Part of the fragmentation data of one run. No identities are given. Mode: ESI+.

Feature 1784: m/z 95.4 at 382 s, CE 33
strong (>30%): 94.9 95.8

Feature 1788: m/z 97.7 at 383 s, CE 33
strong (>30%): 97.0 97.9

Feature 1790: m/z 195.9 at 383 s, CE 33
strong (>30%): 163.9
weak (<5%): 181.8

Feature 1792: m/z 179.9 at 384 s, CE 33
strong (>30%): 133.0 163.1
medium (5-30%): 132.0 134.1 135.0 146.9 148.0 151.0 161.1 162.0
weak (<5%): 152.0 165.9

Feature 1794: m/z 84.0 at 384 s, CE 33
strong (>30%): 83.9

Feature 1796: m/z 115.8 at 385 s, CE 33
strong (>30%): 84.0 116.0
medium (5-30%): 96.8
weak (<5%): 54.9 69.9 83.1 87.0 88.0 97.9

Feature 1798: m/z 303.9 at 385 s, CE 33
strong (>30%): 286.8
medium (5-30%): 199.1 271.0 285.1 286.0
weak (<5%): 272.1

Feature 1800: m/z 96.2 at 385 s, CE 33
strong (>30%): 94.9 95.9

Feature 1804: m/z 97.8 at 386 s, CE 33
strong (>30%): 97.9
weak (<5%): 68.9

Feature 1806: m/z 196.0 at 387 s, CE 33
strong (>30%): 163.8
weak (<5%): 181.7

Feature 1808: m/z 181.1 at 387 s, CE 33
strong (>30%): 133.1 134.0 163.0
medium (5-30%): 135.1 148.9 162.0
weak (<5%): 132.1 136.1 160.9 163.9

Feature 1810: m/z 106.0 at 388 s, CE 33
strong (>30%): 106.0
medium (5-30%): 87.9 88.9
weak (<5%): 59.9 72.9 77.0 77.9 86.8

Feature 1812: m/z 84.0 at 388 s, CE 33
strong (>30%): 83.9

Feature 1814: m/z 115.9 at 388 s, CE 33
strong (>30%): 84.0 115.9
medium (5-30%): 96.8
weak (<5%): 54.8 69.9 86.9 97.9

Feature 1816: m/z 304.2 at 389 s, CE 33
strong (>30%): 286.9
medium (5-30%): 199.0
weak (<5%): 285.5

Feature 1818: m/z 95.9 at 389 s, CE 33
strong (>30%): 94.9 95.9

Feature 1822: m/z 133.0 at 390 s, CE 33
strong (>30%): 72.8 100.8 132.9
medium (5-30%): 86.0 87.0 88.8 100.1 103.8 104.9 114.0 114.9
weak (<5%): 88.1

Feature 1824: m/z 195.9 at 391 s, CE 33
strong (>30%): 163.9
weak (<5%): 163.0 181.6

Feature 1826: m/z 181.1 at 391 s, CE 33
strong (>30%): 133.0 134.0
medium (5-30%): 132.2 135.1 148.9 162.3 163.0
weak (<5%): 161.0 164.0

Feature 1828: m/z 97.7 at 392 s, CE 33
strong (>30%): 97.9
weak (<5%): 69.0

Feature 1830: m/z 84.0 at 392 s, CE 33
strong (>30%): 83.9

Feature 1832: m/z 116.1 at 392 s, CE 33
strong (>30%): 83.9 115.9
medium (5-30%): 96.9
weak (<5%): 86.9 98.0

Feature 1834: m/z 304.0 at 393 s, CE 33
strong (>30%): 286.9
medium (5-30%): 199.1 286.2
weak (<5%): 111.1 272.1 285.1

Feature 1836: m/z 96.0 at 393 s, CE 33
strong (>30%): 95.8
weak (<5%): 67.0 68.1 68.9 76.9 78.9

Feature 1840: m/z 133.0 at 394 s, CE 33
strong (>30%): 72.9 101.0 133.0
medium (5-30%): 85.9 86.8 88.9 100.3 103.9 105.0 113.8 114.9
weak (<5%): 74.0 74.9 87.9 102.0

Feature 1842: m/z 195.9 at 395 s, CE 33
strong (>30%): 163.9
weak (<5%): 181.6

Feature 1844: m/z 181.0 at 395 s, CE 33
strong (>30%): 133.0 134.0 163.1
medium (5-30%): 135.1 148.9 162.2
weak (<5%): 132.1 161.1 164.0

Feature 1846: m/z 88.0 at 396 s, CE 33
strong (>30%): 87.9
medium (5-30%): 87.0

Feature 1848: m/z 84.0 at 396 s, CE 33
strong (>30%): 83.8

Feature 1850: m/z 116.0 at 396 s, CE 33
strong (>30%): 83.8 115.9
medium (5-30%): 97.0

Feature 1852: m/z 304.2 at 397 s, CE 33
strong (>30%): 286.8
medium (5-30%): 199.1
weak (<5%): 286.0

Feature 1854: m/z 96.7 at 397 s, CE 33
strong (>30%): 97.0
weak (<5%): 69.0

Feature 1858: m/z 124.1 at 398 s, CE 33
strong (>30%): 107.0 123.9
medium (5-30%): 67.9 106.2
weak (<5%): 56.9 95.0

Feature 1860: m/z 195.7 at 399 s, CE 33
strong (>30%): 163.9
weak (<5%): 181.9

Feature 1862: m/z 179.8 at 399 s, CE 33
strong (>30%): 133.0 134.1 162.5 163.1
medium (5-30%): 132.0 135.2 146.9 147.9 150.9 152.0 161.1
weak (<5%): 123.0 137.0 144.8 150.0 164.6 180.1

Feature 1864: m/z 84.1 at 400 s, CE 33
strong (>30%): 83.9

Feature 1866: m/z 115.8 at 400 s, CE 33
strong (>30%): 84.0 116.0
medium (5-30%): 96.8
weak (<5%): 87.0 88.0

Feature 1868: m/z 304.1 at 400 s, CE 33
strong (>30%): 287.0
medium (5-30%): 199.1 286.3
weak (<5%): 110.9 285.2

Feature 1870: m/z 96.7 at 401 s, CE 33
strong (>30%): 95.9 97.0

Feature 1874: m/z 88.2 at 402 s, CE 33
strong (>30%): 88.0
medium (5-30%): 87.1

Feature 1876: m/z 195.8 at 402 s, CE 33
strong (>30%): 163.9
medium (5-30%): 163.0
weak (<5%): 181.8

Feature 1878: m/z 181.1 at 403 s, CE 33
strong (>30%): 133.1 134.1
medium (5-30%): 132.5 135.0 149.0 161.9 163.0
weak (<5%): 160.8 164.0

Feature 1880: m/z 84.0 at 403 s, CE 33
strong (>30%): 84.0

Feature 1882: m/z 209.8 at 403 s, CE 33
strong (>30%): 177.8
medium (5-30%): 164.0 193.0
weak (<5%): 134.0 134.9 162.9 191.0 192.1 195.8

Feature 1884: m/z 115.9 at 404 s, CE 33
strong (>30%): 83.8 115.9
medium (5-30%): 96.9
weak (<5%): 55.8 70.0 86.8 87.9 97.9

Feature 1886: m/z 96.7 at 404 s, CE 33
strong (>30%): 96.9
weak (<5%): 69.1 79.0

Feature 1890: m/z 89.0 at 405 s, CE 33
strong (>30%): 88.8
medium (5-30%): 60.9

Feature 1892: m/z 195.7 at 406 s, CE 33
strong (>30%): 163.9
medium (5-30%): 163.2 181.7
weak (<5%): 177.0 178.0

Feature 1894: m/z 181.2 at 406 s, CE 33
strong (>30%): 133.0 134.0
medium (5-30%): 134.9 148.9 162.0 163.0
weak (<5%): 131.9 136.0 160.8 164.0

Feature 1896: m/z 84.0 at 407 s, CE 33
strong (>30%): 83.9

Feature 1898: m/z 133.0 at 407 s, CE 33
strong (>30%): 72.8 100.9
medium (5-30%): 86.0 87.0 88.8 103.7 113.9 114.9 132.9
weak (<5%): 104.9

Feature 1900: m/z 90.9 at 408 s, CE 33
strong (>30%): 90.9
medium (5-30%): 61.9
weak (<5%): 60.8 63.0 72.9

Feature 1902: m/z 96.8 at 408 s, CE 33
strong (>30%): 95.9 96.9

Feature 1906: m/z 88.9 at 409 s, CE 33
strong (>30%): 88.9
medium (5-30%): 60.9

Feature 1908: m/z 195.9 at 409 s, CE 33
strong (>30%): 163.9
medium (5-30%): 163.2
weak (<5%): 177.1 178.0 179.1 181.9

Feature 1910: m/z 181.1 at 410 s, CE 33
strong (>30%): 133.1 134.0 163.1
medium (5-30%): 135.1 148.8 162.2
weak (<5%): 132.1 161.0 164.0

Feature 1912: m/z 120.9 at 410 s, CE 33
strong (>30%): 120.9
medium (5-30%): 60.9 92.9 101.9 102.9 103.9
weak (<5%): 64.6 72.9 73.8 74.9 76.0 78.1 88.8 92.0 100.1 100.8 110.9

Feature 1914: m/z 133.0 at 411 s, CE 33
strong (>30%): 72.9 100.9
medium (5-30%): 85.9 86.9 88.9 113.9 114.9 133.0
weak (<5%): 103.8 104.9

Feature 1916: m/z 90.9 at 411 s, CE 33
strong (>30%): 90.8
medium (5-30%): 60.9 61.9
weak (<5%): 62.9 72.9

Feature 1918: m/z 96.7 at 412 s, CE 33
strong (>30%): 96.9
weak (<5%): 78.8

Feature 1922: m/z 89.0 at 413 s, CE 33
strong (>30%): 88.8
medium (5-30%): 60.8

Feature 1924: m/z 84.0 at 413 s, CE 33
strong (>30%): 83.9
weak (<5%): 83.1

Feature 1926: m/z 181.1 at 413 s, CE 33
strong (>30%): 132.9 134.0
medium (5-30%): 132.2 135.0 149.0 161.9 162.9
weak (<5%): 136.0 160.9 164.1

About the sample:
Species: Nicotiana tabacum
This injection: strain: White Burley; material: leaf; method: LC-MS positive ion mode, Thermo LTQ
Project: M-CMV infected Nicotiana tabacum
Repository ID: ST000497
